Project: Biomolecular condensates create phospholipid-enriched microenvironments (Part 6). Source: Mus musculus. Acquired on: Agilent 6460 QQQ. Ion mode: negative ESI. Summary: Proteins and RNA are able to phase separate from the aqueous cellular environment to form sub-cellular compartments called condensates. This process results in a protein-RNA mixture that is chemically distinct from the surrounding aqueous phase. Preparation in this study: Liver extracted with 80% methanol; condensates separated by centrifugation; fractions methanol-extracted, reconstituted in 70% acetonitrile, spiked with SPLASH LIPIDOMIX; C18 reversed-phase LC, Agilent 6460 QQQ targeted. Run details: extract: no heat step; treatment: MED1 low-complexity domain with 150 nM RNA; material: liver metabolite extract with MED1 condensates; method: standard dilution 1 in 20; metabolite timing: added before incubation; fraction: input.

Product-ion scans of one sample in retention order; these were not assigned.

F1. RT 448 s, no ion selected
241.0000:100

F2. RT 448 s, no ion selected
255.2000:100

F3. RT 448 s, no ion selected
255.2000:100

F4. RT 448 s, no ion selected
255.2000:100

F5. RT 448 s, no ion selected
255.2000:100

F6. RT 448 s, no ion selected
288.2900:100

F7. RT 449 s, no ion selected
241.2000:100

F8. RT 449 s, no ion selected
241.0000:100

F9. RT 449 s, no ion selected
255.2000:100

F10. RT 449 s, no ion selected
255.2000:100

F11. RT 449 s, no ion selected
255.2000:100

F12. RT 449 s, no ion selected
255.2000:100

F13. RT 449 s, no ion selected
288.2900:100

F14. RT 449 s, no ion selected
241.2000:100

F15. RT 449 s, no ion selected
241.0000:100

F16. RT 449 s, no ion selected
255.2000:100

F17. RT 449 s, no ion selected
255.2000:100

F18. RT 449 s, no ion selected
255.2000:100

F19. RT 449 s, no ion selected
255.2000:100

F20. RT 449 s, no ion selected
288.2900:100

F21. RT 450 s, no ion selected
241.2000:100

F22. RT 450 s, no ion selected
241.0000:100

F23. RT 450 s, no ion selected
255.2000:100

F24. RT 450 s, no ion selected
255.2000:100

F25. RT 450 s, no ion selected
255.2000:100

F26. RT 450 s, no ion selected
255.2000:100

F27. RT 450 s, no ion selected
288.2900:100

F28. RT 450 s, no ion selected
241.2000:100

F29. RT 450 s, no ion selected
241.0000:100

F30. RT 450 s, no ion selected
255.2000:100

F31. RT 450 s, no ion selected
255.2000:100

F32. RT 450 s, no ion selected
255.2000:100

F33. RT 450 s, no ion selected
255.2000:100

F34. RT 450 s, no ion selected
288.2900:100

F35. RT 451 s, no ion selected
241.2000:100

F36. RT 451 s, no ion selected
241.0000:100

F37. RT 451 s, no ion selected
255.2000:100

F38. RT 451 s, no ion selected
255.2000:100

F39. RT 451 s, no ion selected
255.2000:100

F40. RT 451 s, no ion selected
255.2000:100

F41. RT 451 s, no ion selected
288.2900:100

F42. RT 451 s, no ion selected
241.2000:100

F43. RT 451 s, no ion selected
241.0000:100

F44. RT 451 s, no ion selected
255.2000:100

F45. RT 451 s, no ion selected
255.2000:100

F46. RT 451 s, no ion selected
255.2000:100

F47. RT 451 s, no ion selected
255.2000:100

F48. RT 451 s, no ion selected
288.2900:100

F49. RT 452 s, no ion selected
241.2000:100

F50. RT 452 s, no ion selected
241.0000:100

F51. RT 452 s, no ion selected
255.2000:100

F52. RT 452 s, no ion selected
255.2000:100

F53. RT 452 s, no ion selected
255.2000:100

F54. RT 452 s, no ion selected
255.2000:100

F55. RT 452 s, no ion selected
288.2900:100

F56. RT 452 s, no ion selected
241.2000:100

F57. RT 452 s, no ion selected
241.0000:100

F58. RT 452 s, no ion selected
255.2000:100

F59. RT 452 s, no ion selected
255.2000:100

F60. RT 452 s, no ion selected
255.2000:100

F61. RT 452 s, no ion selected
255.2000:100

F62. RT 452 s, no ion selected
288.2900:100

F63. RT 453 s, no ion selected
241.2000:100
